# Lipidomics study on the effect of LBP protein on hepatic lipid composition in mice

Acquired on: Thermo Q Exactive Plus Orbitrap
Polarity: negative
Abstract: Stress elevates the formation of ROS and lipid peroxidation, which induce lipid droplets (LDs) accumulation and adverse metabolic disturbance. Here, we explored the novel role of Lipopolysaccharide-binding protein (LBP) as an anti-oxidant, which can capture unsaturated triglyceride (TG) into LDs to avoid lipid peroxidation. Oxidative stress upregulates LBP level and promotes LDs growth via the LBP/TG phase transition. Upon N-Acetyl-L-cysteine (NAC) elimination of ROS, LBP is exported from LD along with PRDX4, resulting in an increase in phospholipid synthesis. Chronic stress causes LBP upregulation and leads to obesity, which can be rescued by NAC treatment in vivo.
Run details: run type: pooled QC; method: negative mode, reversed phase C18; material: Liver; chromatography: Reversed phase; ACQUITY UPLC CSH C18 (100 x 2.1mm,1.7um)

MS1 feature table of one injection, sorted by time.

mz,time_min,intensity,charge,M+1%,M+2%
668.2835,2.93,1.2e5,-,-,-
755.2917,2.93,1.0e5,-,-,-
612.3504,2.93,9.0e4,-,-,-
828.2739,2.93,7.8e4,-,-,-
558.3297,2.96,5.5e5,1,32,-
539.3495,2.96,2.2e5,-,-,-
706.3390,2.96,1.7e5,-,-,-
507.2924,2.96,1.6e5,-,-,-
594.3381,2.96,1.3e5,-,-,-
204.9551,2.96,1.1e5,-,-,-
621.3229,2.96,1.1e5,-,-,-
473.1602,2.98,4.4e5,1,25,-
243.0603,2.98,2.7e5,-,-,-
463.2048,2.98,2.6e5,-,-,-
539.1865,2.98,2.4e5,-,-,-
513.1871,2.98,2.3e5,1,26,-
272.2293,2.98,9.8e4,-,-,-
755.3934,2.98,9.8e4,-,-,-
525.1743,2.98,9.7e4,-,-,-
514.1626,3.00,2.7e5,-,-,-
387.1119,3.00,2.5e5,-,-,-
662.3602,3.00,1.0e5,-,-,-
563.1702,3.00,9.4e4,-,-,-
239.0578,3.00,7.9e4,-,-,-
589.1697,3.00,7.6e4,-,-,-
1071.6551,3.02,3.9e5,1,63,-
1139.6414,3.02,2.3e5,1,55,-
463.1314,3.02,1.7e5,-,-,-
215.0186,3.02,1.3e5,-,-,-
666.3950,3.05,3.5e5,-,-,-
538.2645,3.05,2.9e5,1,41,48
565.2843,3.05,2.9e5,-,-,-
578.2744,3.05,2.4e5,-,-,-
471.3294,3.05,2.1e5,-,-,-
228.7967,3.05,2.0e5,-,-,-
570.2021,3.05,1.9e5,-,-,-
341.2310,3.05,1.7e5,-,-,-
622.2370,3.05,1.6e5,-,-,-
606.2522,3.05,1.5e5,-,-,-
724.3746,3.05,1.4e5,-,-,-
